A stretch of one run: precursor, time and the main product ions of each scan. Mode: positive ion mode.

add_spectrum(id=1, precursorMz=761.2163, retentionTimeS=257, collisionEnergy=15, peakList={147.066: 36, 207.032: 61, 221.085: 69, 281.045: 57, 281.052: 83, 282.049: 59, 283.046: 100, 283.052: 42, 284.048: 44, 343.014: 94})

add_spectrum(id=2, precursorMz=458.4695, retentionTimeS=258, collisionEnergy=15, peakList={136.077: 6, 195.112: 7, 212.234: 15, 212.240: 34, 213.237: 8, 350.655: 13, 354.298: 8, 366.409: 100, 367.420: 8, 458.468: 100})

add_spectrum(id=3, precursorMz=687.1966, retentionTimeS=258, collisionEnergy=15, peakList={147.068: 25, 207.031: 26, 269.000: 20, 281.052: 46, 341.015: 47, 342.014: 26, 343.016: 100, 355.072: 20, 357.065: 35, 431.084: 55})

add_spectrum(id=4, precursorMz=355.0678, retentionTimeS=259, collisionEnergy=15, peakList={144.954: 17, 145.028: 16, 202.887: 16, 250.966: 22, 250.972: 14, 266.998: 100, 267.004: 22, 268.000: 14, 340.193: 17, 355.070: 12})

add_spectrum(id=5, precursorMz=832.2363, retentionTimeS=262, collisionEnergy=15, peakList={207.031: 20, 221.084: 49, 266.999: 27, 281.051: 79, 282.049: 14, 326.966: 13, 341.016: 29, 355.068: 100, 356.068: 23, 357.069: 20})

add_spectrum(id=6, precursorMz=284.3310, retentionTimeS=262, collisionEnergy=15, peakList={183.911: 10, 196.997: 8, 226.218: 6, 226.253: 6, 232.112: 7, 240.230: 4, 255.951: 6, 259.143: 7, 266.998: 12, 284.330: 100})

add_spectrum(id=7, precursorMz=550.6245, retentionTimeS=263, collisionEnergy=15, peakList={112.896: 5, 278.287: 2, 297.335: 2, 298.344: 17, 299.349: 3, 327.072: 3, 480.355: 2, 495.268: 2, 541.250: 2, 550.625: 100})

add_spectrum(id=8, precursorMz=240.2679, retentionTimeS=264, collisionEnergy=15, peakList={112.113: 42, 119.075: 45, 120.973: 40, 140.968: 39, 146.078: 46, 158.979: 52, 160.078: 58, 198.123: 36, 211.060: 100, 240.268: 38})

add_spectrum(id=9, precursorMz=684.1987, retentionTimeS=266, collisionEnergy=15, peakList={147.065: 35, 207.032: 37, 221.084: 62, 266.998: 39, 281.049: 34, 341.017: 100, 342.016: 31, 355.067: 43, 429.082: 32, 430.087: 27})

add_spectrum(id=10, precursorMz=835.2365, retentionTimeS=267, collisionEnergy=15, peakList={125.085: 36, 221.084: 84, 281.048: 61, 281.055: 34, 282.052: 40, 283.044: 35, 341.020: 32, 355.069: 100, 356.075: 61, 357.065: 58})

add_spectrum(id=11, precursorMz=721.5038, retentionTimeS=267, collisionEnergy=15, peakList={112.896: 50, 237.156: 36, 386.769: 37, 414.817: 51, 435.217: 43, 435.278: 43, 503.115: 45, 646.019: 47, 721.495: 100, 721.507: 47})

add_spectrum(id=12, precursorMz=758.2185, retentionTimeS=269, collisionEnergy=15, peakList={147.064: 14, 207.031: 32, 221.083: 27, 281.050: 100, 282.050: 23, 283.050: 13, 326.965: 14, 341.016: 46, 355.071: 16, 415.036: 16})

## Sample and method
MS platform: Waters SYNAPT G2-S
